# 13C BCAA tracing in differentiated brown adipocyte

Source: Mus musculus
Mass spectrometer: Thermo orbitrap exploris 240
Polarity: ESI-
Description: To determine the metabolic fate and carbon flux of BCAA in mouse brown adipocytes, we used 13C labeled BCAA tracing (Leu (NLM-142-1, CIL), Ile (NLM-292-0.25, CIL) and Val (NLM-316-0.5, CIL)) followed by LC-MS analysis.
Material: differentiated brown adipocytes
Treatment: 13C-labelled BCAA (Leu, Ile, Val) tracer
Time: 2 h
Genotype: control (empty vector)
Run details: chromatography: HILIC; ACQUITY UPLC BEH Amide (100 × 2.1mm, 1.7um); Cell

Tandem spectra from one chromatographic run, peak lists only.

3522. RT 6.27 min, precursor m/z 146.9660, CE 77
mz,intensity
45.993,3
61.988,100

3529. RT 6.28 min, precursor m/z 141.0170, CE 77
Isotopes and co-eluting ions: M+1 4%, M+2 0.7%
mz,intensity
59.014,100

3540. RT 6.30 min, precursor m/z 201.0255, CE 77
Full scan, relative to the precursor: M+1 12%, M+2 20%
mz,intensity
59.014,100
157.036,6
201.025,11

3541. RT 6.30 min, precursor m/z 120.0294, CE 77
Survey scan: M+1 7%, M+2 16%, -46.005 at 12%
mz,intensity
57.026,9
58.029,8
61.988,21
75.036,100
75.101,4
76.040,98
77.970,4
79.957,50
120.030,11

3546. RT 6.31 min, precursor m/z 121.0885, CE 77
mz,intensity
76.040,3
79.957,1
81.953,1
93.035,1
121.089,100

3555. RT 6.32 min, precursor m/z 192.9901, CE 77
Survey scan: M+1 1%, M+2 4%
mz,intensity
45.993,2
61.988,100
63.962,8
108.012,2
148.940,5

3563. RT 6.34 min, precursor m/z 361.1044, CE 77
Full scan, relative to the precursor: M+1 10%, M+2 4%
mz,intensity
63.962,27
108.012,38
150.042,100
162.042,8
190.037,28
207.064,13

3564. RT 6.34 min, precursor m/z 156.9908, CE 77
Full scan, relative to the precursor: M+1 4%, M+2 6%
mz,intensity
59.014,100
112.923,7

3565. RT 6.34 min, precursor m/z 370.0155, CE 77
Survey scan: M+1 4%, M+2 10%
mz,intensity
61.988,3
63.962,73
64.970,7
108.013,100
194.964,14
239.014,13

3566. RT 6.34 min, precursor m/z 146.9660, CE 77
mz,intensity
45.993,3
61.988,100

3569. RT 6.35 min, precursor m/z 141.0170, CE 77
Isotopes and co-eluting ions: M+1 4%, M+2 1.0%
mz,intensity
59.014,100

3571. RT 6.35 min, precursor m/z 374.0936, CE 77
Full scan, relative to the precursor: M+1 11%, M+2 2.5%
mz,intensity
61.988,100

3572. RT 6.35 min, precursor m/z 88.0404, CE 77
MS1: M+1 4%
mz,intensity
88.040,100

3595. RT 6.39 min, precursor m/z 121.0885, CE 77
mz,intensity
40.019,3
46.018,1
59.021,1
60.977,1
76.040,1
76.980,1
78.920,1
82.958,1
121.089,100

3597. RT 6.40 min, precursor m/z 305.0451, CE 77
mz,intensity
59.014,100
141.017,53

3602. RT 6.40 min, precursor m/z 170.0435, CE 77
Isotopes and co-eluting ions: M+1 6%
mz,intensity
59.014,8
88.040,100

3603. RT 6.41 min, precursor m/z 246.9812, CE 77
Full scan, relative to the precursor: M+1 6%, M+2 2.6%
mz,intensity
59.014,100
141.017,39
164.978,2

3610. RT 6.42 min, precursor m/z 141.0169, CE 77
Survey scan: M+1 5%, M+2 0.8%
mz,intensity
59.014,100

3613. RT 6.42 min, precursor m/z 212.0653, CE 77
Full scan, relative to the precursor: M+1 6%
mz,intensity
88.040,100
112.052,2
130.062,24

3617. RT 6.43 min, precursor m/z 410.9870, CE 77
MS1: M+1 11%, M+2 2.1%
mz,intensity
59.014,71
141.017,75
164.978,6
182.989,2
246.981,100

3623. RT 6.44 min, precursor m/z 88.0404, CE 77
mz,intensity
43.019,2
88.040,100

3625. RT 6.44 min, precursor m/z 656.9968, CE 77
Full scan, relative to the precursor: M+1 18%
mz,intensity
141.017,63
164.978,5
246.981,100
270.943,8
328.984,79
352.945,7
410.987,5
434.948,6
516.952,5
598.955,2

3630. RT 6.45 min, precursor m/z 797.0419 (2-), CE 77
mz,intensity
223.020,78
305.023,100
387.026,26

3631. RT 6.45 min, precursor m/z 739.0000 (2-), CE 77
mz,intensity
164.978,2
246.981,100
270.942,4
328.984,83
352.945,12
410.987,35
434.948,7
516.952,4
598.955,7
680.957,5

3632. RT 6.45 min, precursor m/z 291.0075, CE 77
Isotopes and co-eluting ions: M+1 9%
mz,intensity
59.014,100
127.001,79
141.017,39

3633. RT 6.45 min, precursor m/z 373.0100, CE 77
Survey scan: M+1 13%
mz,intensity
59.014,81
127.001,100
141.017,74

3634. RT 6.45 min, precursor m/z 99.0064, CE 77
mz,intensity
59.014,100
99.006,3

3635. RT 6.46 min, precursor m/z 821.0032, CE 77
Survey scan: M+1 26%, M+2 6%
mz,intensity
141.017,51
164.978,4
246.981,100
270.942,7
328.984,93
352.945,10
410.987,37
434.948,5
516.952,4
598.955,6
680.958,4

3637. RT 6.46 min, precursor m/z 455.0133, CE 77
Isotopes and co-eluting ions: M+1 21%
mz,intensity
59.014,75
127.001,100
141.017,97
209.005,6
223.020,3

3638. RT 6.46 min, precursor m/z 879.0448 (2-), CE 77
mz,intensity
223.020,65
305.023,100
387.026,38
469.029,6

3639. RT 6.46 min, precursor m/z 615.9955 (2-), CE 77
mz,intensity
141.017,89
142.021,4
188.939,10
204.971,8
205.974,2
223.020,2
246.981,24
247.985,6
270.943,72
271.947,2
286.974,6
287.977,2
328.984,13
329.988,6
352.945,100
353.948,4
434.948,67
435.951,5
516.951,44
517.953,4
598.955,41
599.958,4
680.958,9

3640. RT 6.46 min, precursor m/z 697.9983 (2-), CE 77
mz,intensity
188.939,6
204.971,8
223.020,3
246.981,26
247.985,7
270.942,49
286.974,6
287.977,3
328.984,17
329.988,9
352.945,100
353.949,5
368.977,4
369.980,3
376.907,2
410.987,4
411.990,3
434.948,60
435.953,5
516.951,40
517.954,3
598.955,63
599.958,6
622.915,2
680.958,31
681.960,4
762.962,7

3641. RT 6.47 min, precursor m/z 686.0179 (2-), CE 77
mz,intensity
164.978,2
170.044,2
200.054,5
223.020,9
246.981,100
247.985,4
270.943,5
276.008,3
305.024,4
328.985,77
329.010,2
329.988,5
352.944,10
358.010,7
410.987,72
411.991,4
434.949,7
492.991,18
516.953,5
574.993,16
598.955,7
656.997,2

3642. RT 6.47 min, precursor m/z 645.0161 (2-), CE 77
mz,intensity
141.017,100
142.021,3
164.979,3
200.054,9
202.167,3
223.021,5
242.580,3
246.981,88
247.985,3
248.986,4
270.943,12
328.985,67
329.421,3
329.988,5
352.946,22
363.967,3
380.575,3
410.987,62
411.991,6
434.948,13
492.990,16
516.953,9
574.994,7
598.957,9
769.982,3
1032.062,3

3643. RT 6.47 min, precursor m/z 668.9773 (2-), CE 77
mz,intensity
141.017,65
188.940,3
200.054,5
246.981,4
259.091,4
270.943,4
294.904,17
352.945,3
376.906,100
377.909,5
434.949,2
458.910,55
459.914,3
540.913,41
541.918,3
622.916,55
623.918,5
704.919,37
705.924,4
786.922,9

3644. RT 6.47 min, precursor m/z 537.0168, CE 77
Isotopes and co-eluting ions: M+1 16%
mz,intensity
59.014,46
127.001,79
141.017,100
209.005,7
223.020,8

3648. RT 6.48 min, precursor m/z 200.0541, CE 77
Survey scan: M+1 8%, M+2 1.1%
mz,intensity
72.009,27
74.025,11
118.051,100

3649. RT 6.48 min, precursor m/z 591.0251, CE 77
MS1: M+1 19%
mz,intensity
99.006,2
141.017,100
181.010,2
223.020,9
263.013,4

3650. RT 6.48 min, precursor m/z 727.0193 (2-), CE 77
mz,intensity
169.097,7
200.054,14
246.981,100
260.911,7
270.943,24
271.627,7
328.984,76
329.988,10
352.945,48
410.987,71
423.165,7
434.949,20
462.583,7
492.991,22
506.830,10
516.953,7
574.993,11
598.957,25
614.007,11
680.958,14
735.961,8
1105.710,8

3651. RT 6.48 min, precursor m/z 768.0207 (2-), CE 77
mz,intensity
150.104,6
170.043,7
200.054,14
223.020,11
246.981,100
253.002,6
259.989,7
276.008,11
305.024,10
328.985,58
332.386,6
352.946,33
358.011,13
362.953,6
400.868,12
410.986,49
420.996,6
434.950,18
435.394,7
440.015,15
492.990,15
506.831,12
574.995,14
588.837,8
598.958,24
680.958,16
735.965,9
752.842,8
761.979,8
1169.622,7
1241.314,7
